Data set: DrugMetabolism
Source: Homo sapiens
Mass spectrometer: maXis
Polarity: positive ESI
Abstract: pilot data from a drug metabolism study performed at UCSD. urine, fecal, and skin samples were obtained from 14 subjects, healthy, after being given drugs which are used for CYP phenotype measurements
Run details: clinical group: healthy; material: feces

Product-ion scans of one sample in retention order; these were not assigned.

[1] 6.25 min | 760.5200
```
- 108.0822 | 2583
- 117.0889 | 5014
- 137.1080 | 2766
- 166.1274 | 3342
- 175.1301 | 8056
- 200.1155 | 1550
- 204.1524 | 3557
- 215.1624 | 1367
- 233.1742 | 9999
- 234.1740 | 1398
- 262.1922 | 3769
- 291.2172 | 4406
- 316.2066 | 1246
- 337.1009 | 1671
- 367.2697 | 1398
- 417.2397 | 1915
- 425.3129 | 1946
- 621.4588 | 1307
```

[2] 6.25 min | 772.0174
```
- 87.0411 | 3742
- 117.0856 | 2686
- 175.1304 | 2598
- 186.1216 | 4758
- 215.1422 | 4140
- 233.1717 | 2686
- 244.1673 | 5152
- 272.1791 | 2554
- 273.1829 | 3259
- 331.2232 | 2862
- 389.2486 | 2994
- 429.2850 | 2290
- 447.2934 | 3171
- 505.3295 | 2290
- 677.4479 | 2245
- 737.4980 | 2950
- 769.6678 | 5152
- 772.0131 | 9999
```

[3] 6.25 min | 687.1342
```
- 89.0576 | 1295
- 117.0882 | 2790
- 137.1029 | 1262
- 141.0600 | 897
- 206.8833 | 1196
- 233.1159 | 1196
- 233.1702 | 1927
- 244.1675 | 1063
- 267.1767 | 2292
- 271.8287 | 1827
- 307.2529 | 1196
- 337.1042 | 1760
- 436.7539 | 1295
- 459.3240 | 1096
- 589.3548 | 897
- 617.0739 | 1030
- 685.4273 | 2925
- 687.1294 | 9999
```

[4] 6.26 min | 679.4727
```
- 101.0981 | 761
- 117.0878 | 1460
- 186.1204 | 1351
- 228.8182 | 1133
- 229.1476 | 668
- 244.1707 | 916
- 247.8245 | 1227
- 248.1611 | 1335
- 267.1746 | 947
- 337.1073 | 3230
- 365.1369 | 9999
- 366.1335 | 2081
- 380.2421 | 931
- 409.2656 | 870
- 438.2781 | 1087
- 438.7952 | 839
- 467.3099 | 1568
- 496.8418 | 916
```

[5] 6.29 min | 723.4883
```
- 99.0757 | 659
- 117.0862 | 888
- 175.1287 | 428
- 291.2156 | 428
- 327.0761 | 502
- 439.2036 | 669
- 495.2686 | 1609
- 496.2733 | 825
- 551.3329 | 2257
- 552.3340 | 659
- 607.3888 | 4326
- 608.3959 | 2851
- 663.4561 | 9999
- 664.4609 | 2946
- 665.4552 | 721
- 685.4294 | 2915
- 686.4423 | 982
- 687.4465 | 522
```

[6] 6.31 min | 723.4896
```
- 108.0819 | 380
- 117.0883 | 1267
- 175.1333 | 633
- 383.1403 | 693
- 439.2066 | 1273
- 495.2610 | 2380
- 496.2697 | 853
- 551.3266 | 3100
- 552.3249 | 853
- 553.3306 | 500
- 607.3898 | 3794
- 608.3970 | 2367
- 609.3973 | 527
- 663.4517 | 9999
- 664.4588 | 4560
- 665.4630 | 1473
- 685.4387 | 2946
- 686.4471 | 940
```

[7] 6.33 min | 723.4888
```
- 327.0740 | 239
- 383.1481 | 283
- 439.2032 | 1367
- 440.2019 | 277
- 495.2650 | 3103
- 496.2694 | 1081
- 551.3278 | 3449
- 552.3307 | 1329
- 553.3394 | 431
- 607.3911 | 5146
- 608.3938 | 2013
- 609.3873 | 412
- 663.4541 | 9999
- 664.4571 | 5351
- 665.4596 | 1260
- 685.4348 | 4213
- 686.4391 | 1092
```

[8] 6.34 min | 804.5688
```
- 101.0932 | 3342
- 117.0886 | 4497
- 157.1001 | 6391
- 175.1294 | 3283
- 186.1209 | 9999
- 233.1745 | 5385
- 235.1601 | 3342
- 244.1671 | 7929
- 264.1824 | 3757
- 273.1866 | 6093
- 302.2044 | 5532
- 331.2266 | 3698
- 389.2537 | 5771
- 505.3387 | 3549
- 563.3768 | 5590
- 621.4188 | 5620
- 679.4536 | 3371
- 737.4969 | 3964
```

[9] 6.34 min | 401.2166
```
- 117.9552 | 963
- 179.9713 | 741
- 245.1592 | 691
- 249.0903 | 938
- 251.1323 | 765
- 278.0774 | 1037
- 299.1804 | 716
- 337.9936 | 839
- 348.9846 | 691
- 352.6754 | 9999
- 353.1793 | 4025
- 353.6760 | 3037
- 354.1925 | 691
- 354.6761 | 864
- 359.7375 | 1136
- 374.2078 | 666
- 377.9924 | 1704
- 399.3090 | 2221
```

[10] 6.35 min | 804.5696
```
- 99.0770 | 2990
- 115.0722 | 3366
- 117.0875 | 9623
- 157.1209 | 3039
- 175.1307 | 5327
- 185.1150 | 2744
- 186.1237 | 7890
- 215.1433 | 9311
- 233.1743 | 5834
- 244.1624 | 6616
- 273.1854 | 9999
- 302.2064 | 8383
- 302.7135 | 2990
- 331.2292 | 5605
- 447.2946 | 2729
- 563.3758 | 5717
- 621.4160 | 3806
- 679.4636 | 2646
```

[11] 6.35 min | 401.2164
```
- 121.0719 | 1158
- 147.1131 | 900
- 318.9821 | 836
- 324.6562 | 1189
- 349.9850 | 868
- 352.6806 | 9999
- 353.1809 | 3601
- 353.6623 | 2700
- 354.1800 | 2412
- 354.6712 | 1415
- 360.1909 | 1961
- 361.1899 | 1061
- 367.9937 | 2154
- 375.9498 | 1158
- 378.0001 | 3762
- 387.0042 | 933
- 390.7008 | 1383
- 399.3091 | 2959
```

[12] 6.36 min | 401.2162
```
- 163.0717 | 1372
- 177.0032 | 885
- 180.8719 | 708
- 278.0767 | 929
- 347.9942 | 796
- 352.6769 | 9999
- 353.1803 | 2722
- 353.6801 | 3894
- 354.1812 | 1659
- 354.6853 | 995
- 357.9891 | 1792
- 360.1858 | 1084
- 367.9950 | 885
- 369.0027 | 1305
- 378.0069 | 1969
- 389.7100 | 796
- 390.2091 | 1062
- 399.2989 | 1305
```

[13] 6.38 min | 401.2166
```
- 116.9593 | 920
- 262.0489 | 1335
- 337.8190 | 1424
- 342.0031 | 979
- 352.6775 | 9999
- 353.1763 | 4985
- 353.6787 | 4333
- 354.1783 | 3562
- 354.6760 | 2167
- 360.1883 | 1276
- 361.1921 | 1306
- 367.9957 | 890
- 368.9936 | 1424
- 373.7663 | 890
- 377.9987 | 1572
- 389.7072 | 4658
- 392.2188 | 950
- 399.3044 | 2136
```

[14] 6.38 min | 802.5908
```
- 115.0732 | 3628
- 117.0866 | 5786
- 157.0975 | 4191
- 175.1310 | 5341
- 186.1228 | 7084
- 215.1420 | 3725
- 233.1709 | 7255
- 244.1648 | 7060
- 273.1871 | 6005
- 302.2036 | 5073
- 302.7087 | 5292
- 331.2287 | 3872
- 447.2933 | 6835
- 505.3367 | 4680
- 563.3777 | 3725
- 621.4186 | 5292
- 800.5364 | 9999
- 801.0358 | 6493
```

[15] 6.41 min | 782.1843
```
- 108.0818 | 2516
- 123.0914 | 1534
- 124.0884 | 2118
- 166.1159 | 1840
- 283.0571 | 1319
- 291.2260 | 1995
- 355.0747 | 2331
- 358.0629 | 1565
- 361.0226 | 1503
- 371.2942 | 1534
- 374.0951 | 1288
- 431.0919 | 2024
- 432.0929 | 1688
- 445.1245 | 1411
- 446.1260 | 2362
- 447.1120 | 1780
- 663.4488 | 1749
- 782.1851 | 9999
```

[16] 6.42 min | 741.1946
```
- 225.0408 | 1743
- 239.0954 | 1487
- 281.0478 | 2491
- 295.1071 | 1241
- 299.0611 | 9999
- 300.0609 | 2951
- 301.0562 | 1626
- 355.0707 | 2790
- 356.0687 | 1198
- 359.0266 | 3957
- 415.0366 | 2961
- 416.0367 | 1059
- 429.0888 | 5678
- 430.0877 | 3625
- 431.0854 | 1936
- 503.1060 | 6523
- 504.1086 | 4416
- 505.1087 | 2107
```

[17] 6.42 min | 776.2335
```
- 108.0796 | 1245
- 109.0762 | 1141
- 137.1021 | 1369
- 223.0623 | 1784
- 225.0624 | 1390
- 281.0511 | 1349
- 355.0688 | 3132
- 357.0762 | 1369
- 371.0991 | 9999
- 372.1031 | 2365
- 373.0941 | 1598
- 415.0312 | 1286
- 429.0899 | 2842
- 445.1160 | 2158
- 447.1189 | 1349
- 503.1137 | 2531
- 773.5631 | 2448
- 774.5751 | 1577
```

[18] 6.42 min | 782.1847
```
- 87.0380 | 1927
- 124.0847 | 2396
- 125.0841 | 2396
- 211.1810 | 2239
- 223.0669 | 1875
- 325.2136 | 1562
- 337.1061 | 1927
- 355.0662 | 2916
- 356.0710 | 3125
- 357.0690 | 2969
- 372.1132 | 3073
- 373.0984 | 2239
- 374.0955 | 1978
- 446.1641 | 1927
- 447.1082 | 1614
- 607.3935 | 1875
- 682.1627 | 1562
- 782.1908 | 9999
```

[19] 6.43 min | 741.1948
```
- 168.0557 | 1053
- 175.1317 | 1426
- 221.0800 | 1509
- 239.1013 | 950
- 281.0507 | 1178
- 299.0626 | 9999
- 300.0630 | 1817
- 301.0639 | 971
- 309.2018 | 992
- 341.0142 | 1074
- 355.0766 | 1178
- 359.0287 | 1590
- 415.0371 | 3823
- 429.0861 | 4318
- 430.0849 | 2768
- 503.1059 | 4834
- 504.1106 | 3181
- 739.5845 | 1198
```

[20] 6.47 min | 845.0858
```
- 123.0509 | 1074
- 157.1196 | 1629
- 177.0356 | 1173
- 290.1487 | 1010
- 360.7435 | 1335
- 367.2856 | 1205
- 384.2382 | 944
- 445.3047 | 1074
- 505.3359 | 1042
- 529.0715 | 1368
- 664.2805 | 1173
- 664.6133 | 1010
- 679.4605 | 1107
- 841.5917 | 1173
- 842.0967 | 2507
- 842.5842 | 2540
- 843.5776 | 6155
- 845.0852 | 9999
```

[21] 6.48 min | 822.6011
```
- 99.0753 | 2038
- 108.0826 | 2152
- 115.0719 | 2171
- 117.0868 | 4570
- 137.1030 | 2971
- 146.1064 | 1543
- 157.1206 | 3391
- 166.1263 | 2114
- 175.1302 | 9999
- 204.1530 | 5522
- 233.1738 | 6782
- 262.1966 | 4475
- 291.2129 | 4304
- 320.2401 | 2895
- 349.2563 | 3410
- 425.3077 | 1371
- 504.8596 | 1866
- 715.5175 | 1638
```

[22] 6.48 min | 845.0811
```
- 99.0778 | 713
- 156.0938 | 690
- 273.1861 | 690
- 337.0989 | 958
- 621.4303 | 779
- 783.3836 | 623
- 795.5552 | 779
- 825.5187 | 579
- 831.6233 | 579
- 833.6033 | 623
- 836.3021 | 579
- 836.9550 | 623
- 842.1113 | 735
- 842.4056 | 601
- 842.5639 | 735
- 842.6166 | 690
- 843.0743 | 2182
- 845.0842 | 9999
```

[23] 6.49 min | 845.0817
```
- 181.1245 | 277
- 244.1601 | 306
- 273.1927 | 593
- 314.9486 | 316
- 337.1035 | 534
- 389.2449 | 573
- 447.2975 | 405
- 505.3398 | 277
- 604.4481 | 346
- 829.5016 | 336
- 841.5707 | 395
- 841.8929 | 445
- 842.0969 | 840
- 842.5948 | 800
- 842.7706 | 326
- 843.1046 | 612
- 843.5732 | 4842
- 845.0834 | 9999
```

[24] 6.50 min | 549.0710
```
- 108.0833 | 9999
- 117.0876 | 7187
- 118.0903 | 3855
- 125.0914 | 2917
- 137.1025 | 5834
- 157.1204 | 4270
- 193.1402 | 3855
- 233.1722 | 8959
- 265.3127 | 3230
- 282.2796 | 4270
- 291.2126 | 3645
- 298.3396 | 3230
- 324.1583 | 2917
- 337.0996 | 5414
- 345.0156 | 3020
- 349.6555 | 3542
- 366.1312 | 2917
- 414.7523 | 2917
```

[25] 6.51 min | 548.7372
```
- 85.0895 | 1321
- 87.0386 | 2075
- 99.0750 | 4074
- 108.0822 | 7885
- 117.0871 | 9623
- 137.1021 | 9999
- 157.1259 | 4641
- 166.1258 | 3774
- 175.1317 | 6225
- 224.1621 | 1283
- 233.1758 | 3659
- 251.2079 | 1472
- 309.2291 | 2189
- 337.1010 | 2793
- 349.2599 | 1999
- 367.2756 | 1434
- 483.3546 | 1660
- 494.0092 | 1736
```

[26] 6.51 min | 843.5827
```
- 99.0613 | 3410
- 117.0926 | 3183
- 243.1458 | 3637
- 244.1710 | 3637
- 277.0612 | 4205
- 310.2122 | 4772
- 337.1008 | 3864
- 389.2433 | 3523
- 505.3441 | 9999
- 506.3409 | 4205
- 621.4120 | 5567
- 679.4444 | 5911
- 737.5191 | 4659
- 786.1046 | 3523
- 829.7357 | 3523
- 836.7650 | 4205
- 836.8518 | 3410
- 839.6494 | 3978
```

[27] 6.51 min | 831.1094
```
- 115.0719 | 7748
- 117.0882 | 7348
- 157.1006 | 4871
- 175.1320 | 9080
- 185.1150 | 5906
- 186.1230 | 8342
- 215.1422 | 7047
- 233.1732 | 5722
- 244.1634 | 6572
- 273.1856 | 8192
- 302.2052 | 9999
- 389.2519 | 8673
- 505.3353 | 5425
- 563.3812 | 4946
- 621.4185 | 4427
- 679.4661 | 5906
- 737.4958 | 5684
- 829.5630 | 6904
```

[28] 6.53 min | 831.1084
```
- 117.0870 | 4631
- 157.0990 | 3095
- 157.1197 | 3972
- 175.1306 | 9999
- 186.1199 | 6244
- 215.1449 | 5151
- 244.1642 | 6274
- 273.1809 | 6220
- 302.2095 | 6767
- 331.2229 | 3645
- 360.2513 | 3918
- 389.2460 | 3452
- 447.2968 | 3178
- 505.3350 | 3645
- 563.3552 | 3891
- 621.4232 | 3535
- 737.5034 | 3725
- 829.5653 | 8959
```

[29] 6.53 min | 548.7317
```
- 97.0602 | 1012
- 99.0739 | 1831
- 108.0829 | 8241
- 115.0719 | 915
- 117.0857 | 6098
- 137.1039 | 1036
- 157.1209 | 867
- 166.1210 | 2627
- 168.9858 | 915
- 173.1128 | 867
- 175.1315 | 9999
- 199.0498 | 988
- 204.1480 | 1542
- 231.1583 | 1277
- 233.1696 | 1903
- 349.2649 | 1398
- 545.3889 | 892
- 546.9520 | 892
```

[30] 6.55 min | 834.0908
```
- 101.0910 | 2981
- 117.0872 | 4270
- 157.1046 | 2766
- 175.1317 | 5161
- 186.1210 | 7436
- 206.1364 | 2749
- 215.1432 | 6899
- 233.1716 | 4040
- 244.1656 | 9999
- 273.1831 | 7558
- 302.2084 | 8940
- 360.2430 | 2734
- 389.2543 | 3042
- 447.2966 | 3808
- 505.3372 | 3808
- 563.3755 | 3518
- 679.4578 | 3994
- 795.5417 | 3332
```

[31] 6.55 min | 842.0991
```
- 117.0884 | 5532
- 123.0741 | 2815
- 129.0899 | 3786
- 175.1281 | 3300
- 186.1229 | 3786
- 195.1499 | 3884
- 232.1591 | 2815
- 233.1765 | 3496
- 273.1888 | 3398
- 531.8859 | 2815
- 563.3737 | 3786
- 621.4171 | 3689
- 678.0822 | 3010
- 679.4611 | 2912
- 737.4953 | 3689
- 795.5394 | 3591
- 838.5012 | 3496
- 842.1034 | 9999
```

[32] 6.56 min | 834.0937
```
- 101.0945 | 3850
- 117.0865 | 5307
- 157.1167 | 2605
- 175.1299 | 4934
- 186.1229 | 9999
- 215.1429 | 7055
- 233.1731 | 3332
- 244.1655 | 7104
- 273.1875 | 5371
- 302.2047 | 5839
- 331.2251 | 4304
- 360.2498 | 2863
- 389.2520 | 3381
- 447.2880 | 2622
- 505.3366 | 5063
- 621.4270 | 2717
- 679.4597 | 3835
- 795.5453 | 3300
```

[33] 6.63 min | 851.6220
```
- 108.0806 | 2790
- 115.0728 | 1629
- 117.0878 | 4106
- 146.1143 | 1285
- 157.1195 | 2822
- 166.1305 | 1348
- 175.1309 | 9999
- 204.1498 | 3542
- 233.1698 | 4514
- 262.1917 | 3230
- 291.2128 | 3386
- 312.2352 | 1254
- 320.7399 | 1629
- 329.7401 | 1097
- 339.6573 | 1191
- 367.2709 | 1254
- 483.3450 | 1567
- 541.4025 | 1535
```

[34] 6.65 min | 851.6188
```
- 87.0394 | 3313
- 99.0751 | 4875
- 101.0930 | 3032
- 108.0821 | 5312
- 115.0718 | 1969
- 117.0886 | 7314
- 137.1035 | 5937
- 157.1204 | 4563
- 166.1279 | 1999
- 175.1317 | 9999
- 204.1510 | 9247
- 224.1655 | 2344
- 233.1750 | 6498
- 262.1925 | 5341
- 291.2174 | 5405
- 320.2400 | 3718
- 367.2716 | 2187
- 378.2894 | 1907
```

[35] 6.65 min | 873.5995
```
- 115.0699 | 711
- 117.0889 | 1056
- 125.0171 | 603
- 157.1246 | 1013
- 175.1294 | 603
- 206.1385 | 754
- 259.1077 | 560
- 308.8108 | 711
- 365.1305 | 625
- 389.2515 | 970
- 402.1560 | 711
- 406.3141 | 690
- 517.8044 | 754
- 524.1465 | 603
- 593.9214 | 625
- 730.1196 | 690
- 871.6173 | 1078
- 873.6014 | 9999
```

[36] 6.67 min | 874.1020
```
- 116.0780 | 246
- 175.1299 | 664
- 185.1160 | 228
- 206.1378 | 313
- 249.1579 | 256
- 445.8660 | 246
- 505.3432 | 313
- 590.8540 | 246
- 617.0324 | 303
- 619.3894 | 246
- 621.4322 | 503
- 795.5602 | 265
- 871.1278 | 540
- 871.6374 | 1299
- 872.0856 | 303
- 872.1205 | 275
- 872.5928 | 1915
- 874.1027 | 9999
```

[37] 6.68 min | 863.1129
```
- 101.0919 | 3230
- 115.0710 | 3039
- 117.0881 | 6699
- 175.1319 | 6533
- 186.1228 | 7123
- 215.1453 | 5937
- 233.1737 | 2661
- 244.1632 | 9784
- 273.1848 | 9999
- 302.2073 | 5248
- 331.2307 | 3991
- 389.2580 | 4108
- 445.2790 | 2756
- 447.2958 | 2851
- 621.4191 | 3254
- 679.4646 | 4062
- 737.4990 | 3396
- 795.5334 | 2827
```

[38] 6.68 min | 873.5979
```
- 115.0706 | 245
- 157.0997 | 220
- 202.0549 | 229
- 237.1136 | 318
- 325.2181 | 253
- 331.2119 | 220
- 360.2453 | 220
- 383.2622 | 253
- 389.7696 | 237
- 440.3307 | 245
- 496.3434 | 359
- 620.6198 | 220
- 697.4271 | 269
- 853.6047 | 229
- 868.4385 | 261
- 871.1323 | 612
- 871.6246 | 776
- 873.6012 | 9999
```

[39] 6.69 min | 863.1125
```
- 99.0760 | 2788
- 117.0878 | 2746
- 157.1197 | 3401
- 175.1299 | 3769
- 186.1216 | 7641
- 215.1446 | 4343
- 233.1718 | 5185
- 244.1655 | 9999
- 273.1866 | 7948
- 274.1907 | 2685
- 302.2076 | 5839
- 360.2485 | 4570
- 447.2908 | 2663
- 561.3646 | 2746
- 563.3746 | 3484
- 622.4210 | 2602
- 737.4954 | 3852
- 795.5403 | 2951
```

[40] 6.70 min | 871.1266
```
- 175.1292 | 5698
- 185.1164 | 3872
- 273.1850 | 3117
- 329.2305 | 3117
- 361.2488 | 3225
- 407.2944 | 3225
- 476.3181 | 3440
- 505.3343 | 4301
- 542.8829 | 3440
- 565.0158 | 2795
- 621.4232 | 6772
- 641.4386 | 2903
- 780.1174 | 2903
- 807.3818 | 3547
- 827.9956 | 2903
- 853.5823 | 7309
- 868.6404 | 3225
- 871.1241 | 9999
```

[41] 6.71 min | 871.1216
```
- 137.1010 | 2778
- 186.1229 | 9999
- 207.0143 | 2856
- 215.1475 | 2380
- 216.1381 | 2539
- 302.2016 | 2697
- 339.2509 | 2221
- 447.2898 | 3015
- 505.3329 | 2301
- 563.3759 | 3650
- 602.7022 | 2221
- 621.4259 | 4365
- 670.9632 | 2142
- 679.4445 | 2301
- 743.0267 | 2380
- 748.0153 | 2221
- 796.5424 | 4047
- 871.1254 | 4602
```

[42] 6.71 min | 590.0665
```
- 117.0887 | 3823
- 155.0731 | 1024
- 174.0674 | 1092
- 193.7696 | 2389
- 203.0979 | 1501
- 228.8196 | 1775
- 232.1090 | 1058
- 262.1401 | 1126
- 328.1815 | 1877
- 337.1042 | 1092
- 357.2000 | 1229
- 575.0641 | 1126
- 584.7729 | 1262
- 586.0593 | 1058
- 587.3052 | 1160
- 587.4059 | 1160
- 587.8758 | 1638
- 590.0646 | 9999
```

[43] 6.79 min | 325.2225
```
- 171.1205 | 882
- 177.1110 | 856
- 180.8373 | 829
- 215.8860 | 2673
- 220.8692 | 1363
- 223.8576 | 749
- 233.9005 | 3742
- 238.8759 | 1738
- 243.8824 | 1952
- 244.8876 | 962
- 245.8800 | 1925
- 250.8868 | 829
- 259.9037 | 1042
- 261.8945 | 9999
- 263.8871 | 1096
- 279.9058 | 4919
- 280.8944 | 802
- 293.9188 | 775
```

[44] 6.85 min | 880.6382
```
- 99.0735 | 1887
- 101.0917 | 5126
- 108.0830 | 4592
- 115.0710 | 1761
- 117.0869 | 4309
- 137.1028 | 2641
- 157.1156 | 1666
- 159.1362 | 3081
- 175.1299 | 9999
- 204.1523 | 5063
- 217.0985 | 2546
- 233.1741 | 6318
- 262.1953 | 4433
- 320.2403 | 4812
- 349.2625 | 2264
- 407.2930 | 3081
- 425.3108 | 2956
- 649.4122 | 1636
```

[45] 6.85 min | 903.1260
```
- 117.0920 | 726
- 157.1183 | 473
- 175.1312 | 827
- 242.0588 | 490
- 244.1572 | 540
- 258.1416 | 473
- 302.2056 | 557
- 447.3026 | 895
- 455.8128 | 490
- 621.4085 | 946
- 857.9702 | 507
- 891.6509 | 507
- 895.8748 | 490
- 900.1397 | 726
- 900.6446 | 1994
- 901.1514 | 490
- 901.6126 | 2837
- 903.1290 | 9999
```

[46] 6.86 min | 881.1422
```
- 99.0764 | 2695
- 115.0723 | 3830
- 117.0862 | 9189
- 137.1037 | 3474
- 157.1171 | 2370
- 159.1359 | 1948
- 166.1241 | 4902
- 175.1302 | 9999
- 195.1472 | 4123
- 204.1525 | 2402
- 215.1642 | 1753
- 231.1603 | 1948
- 231.1754 | 1753
- 233.1743 | 8798
- 262.1944 | 3798
- 291.2177 | 7011
- 349.2586 | 3247
- 425.3069 | 2759
```

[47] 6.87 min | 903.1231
```
- 85.0975 | 357
- 117.0866 | 517
- 157.1216 | 381
- 214.1357 | 369
- 215.1519 | 443
- 273.1978 | 455
- 339.1724 | 492
- 420.0757 | 357
- 481.1576 | 394
- 563.3808 | 369
- 621.4085 | 443
- 684.3431 | 332
- 899.6335 | 369
- 900.1307 | 726
- 900.1754 | 480
- 900.6494 | 898
- 901.1363 | 615
- 903.1227 | 9999
```

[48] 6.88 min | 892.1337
```
- 99.0736 | 2978
- 117.0875 | 9584
- 175.1308 | 6044
- 186.1224 | 9999
- 215.1463 | 6078
- 233.1739 | 3452
- 244.1619 | 7992
- 273.1840 | 3923
- 291.2145 | 3156
- 302.2067 | 8080
- 360.2525 | 4099
- 505.3356 | 3332
- 563.3942 | 3598
- 621.4158 | 3776
- 679.4656 | 5278
- 737.5054 | 5102
- 888.1026 | 4365
- 888.6049 | 3952
```

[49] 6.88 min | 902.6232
```
- 117.0887 | 450
- 186.1225 | 207
- 198.9987 | 199
- 299.0997 | 236
- 337.1057 | 192
- 429.2702 | 192
- 505.3362 | 310
- 563.3816 | 399
- 679.4711 | 332
- 737.5040 | 229
- 795.5435 | 236
- 838.9416 | 192
- 891.6235 | 199
- 900.1439 | 783
- 900.2643 | 244
- 900.5979 | 377
- 900.6578 | 487
- 902.6247 | 9999
```

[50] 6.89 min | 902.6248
```
- 145.0990 | 215
- 175.1293 | 197
- 186.1169 | 191
- 235.1622 | 274
- 273.1903 | 209
- 325.2922 | 292
- 374.0992 | 185
- 389.2701 | 280
- 447.3035 | 363
- 505.8776 | 220
- 563.3802 | 191
- 679.4495 | 370
- 680.4600 | 203
- 795.5502 | 197
- 899.6829 | 197
- 900.1373 | 1007
- 900.6375 | 1282
- 902.6216 | 9999
```

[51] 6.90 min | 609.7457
```
- 108.0809 | 709
- 115.0704 | 1040
- 175.1338 | 1512
- 247.1538 | 685
- 247.8274 | 1583
- 251.0532 | 756
- 283.2620 | 1182
- 321.0100 | 733
- 325.3260 | 709
- 342.3242 | 662
- 386.2216 | 733
- 530.3177 | 709
- 541.4036 | 945
- 563.3845 | 709
- 567.4022 | 945
- 601.3830 | 685
- 606.5090 | 685
- 609.7453 | 9999
```

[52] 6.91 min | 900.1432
```
- 75.0396 | 1350
- 99.0766 | 1150
- 117.0883 | 3200
- 180.1120 | 1350
- 243.0731 | 1450
- 313.1988 | 1300
- 322.2195 | 1350
- 360.2524 | 1700
- 429.2744 | 1999
- 502.8516 | 1500
- 680.4763 | 1350
- 737.4975 | 1949
- 789.0471 | 1450
- 895.3071 | 1899
- 895.6581 | 1800
- 897.6512 | 2450
- 898.1656 | 1750
- 900.1440 | 9999
```

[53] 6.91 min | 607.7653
```
- 108.0825 | 5000
- 155.0817 | 5483
- 175.1313 | 5161
- 213.1118 | 5805
- 233.1156 | 9999
- 247.8306 | 5161
- 261.1339 | 6933
- 267.1789 | 5161
- 290.1513 | 8066
- 307.0837 | 5161
- 310.3179 | 5644
- 357.2048 | 6127
- 415.2594 | 6611
- 416.2364 | 7094
- 438.2828 | 5322
- 496.3073 | 5161
- 605.3804 | 9355
- 605.4186 | 8388
```

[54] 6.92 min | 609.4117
```
- 137.1015 | 1478
- 155.0760 | 1080
- 173.1142 | 751
- 175.0653 | 1127
- 175.1228 | 821
- 193.7740 | 1526
- 194.7710 | 657
- 213.1200 | 2771
- 213.7823 | 892
- 232.1147 | 1338
- 233.1832 | 704
- 261.1439 | 845
- 396.8657 | 915
- 439.1901 | 680
- 505.3231 | 1971
- 563.3726 | 727
- 607.5795 | 892
- 609.4094 | 9999
```

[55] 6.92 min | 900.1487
```
- 117.0867 | 5853
- 133.0836 | 3192
- 157.1066 | 4256
- 186.1268 | 2978
- 244.1641 | 6914
- 268.1682 | 2766
- 273.1805 | 3192
- 389.2559 | 3298
- 439.2163 | 3192
- 564.3659 | 4149
- 621.4085 | 5213
- 737.4901 | 3725
- 796.5418 | 2766
- 853.6108 | 3829
- 859.3704 | 3618
- 892.1162 | 3085
- 897.2656 | 4256
- 900.1384 | 9999
```

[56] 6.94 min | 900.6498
```
- 117.0888 | 4259
- 133.0774 | 2500
- 157.1223 | 2406
- 175.1295 | 2777
- 214.0655 | 2315
- 215.1619 | 2962
- 233.1712 | 2500
- 302.2071 | 3610
- 337.1052 | 2592
- 391.2224 | 2777
- 563.3596 | 4538
- 628.0768 | 2500
- 737.5126 | 4721
- 763.8567 | 2406
- 795.5574 | 3519
- 853.5920 | 4813
- 893.4072 | 2777
- 900.6364 | 9999
```

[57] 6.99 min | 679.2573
```
- 101.0954 | 283
- 108.0811 | 516
- 233.1760 | 334
- 252.0790 | 314
- 314.1851 | 334
- 337.1010 | 3584
- 338.1106 | 951
- 338.1552 | 283
- 365.0545 | 294
- 365.1345 | 9999
- 366.1382 | 1103
- 367.1486 | 749
- 462.0140 | 283
- 517.0202 | 273
- 625.3853 | 273
- 661.0876 | 294
- 663.4532 | 435
- 676.3340 | 344
```

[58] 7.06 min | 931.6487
```
- 101.1031 | 731
- 175.1229 | 653
- 207.0121 | 757
- 229.1514 | 939
- 233.1736 | 548
- 259.1311 | 574
- 291.1805 | 809
- 447.3001 | 888
- 534.3724 | 626
- 535.6297 | 600
- 549.4280 | 809
- 723.0131 | 574
- 789.3944 | 626
- 811.1021 | 705
- 836.0792 | 653
- 853.5873 | 1410
- 929.6433 | 1175
- 931.6461 | 9999
```

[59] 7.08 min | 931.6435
```
- 105.0271 | 346
- 186.1142 | 438
- 318.1778 | 346
- 319.1785 | 323
- 368.1888 | 438
- 429.2962 | 323
- 447.3045 | 669
- 465.3424 | 346
- 505.3371 | 427
- 563.3843 | 369
- 621.4224 | 519
- 680.4689 | 381
- 729.7723 | 334
- 737.4999 | 415
- 795.5684 | 438
- 929.1816 | 623
- 929.6608 | 1165
- 931.6436 | 9999
```

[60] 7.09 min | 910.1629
```
- 99.0768 | 2619
- 101.0912 | 2284
- 108.0827 | 2307
- 117.0883 | 4736
- 137.1041 | 3774
- 159.1376 | 1778
- 166.1276 | 4231
- 173.1156 | 1947
- 175.1292 | 6103
- 204.1542 | 1731
- 233.1717 | 9999
- 251.1835 | 1803
- 262.1949 | 4592
- 291.2155 | 5986
- 291.7191 | 2284
- 320.2341 | 1466
- 407.3022 | 1899
- 483.3466 | 1587
```
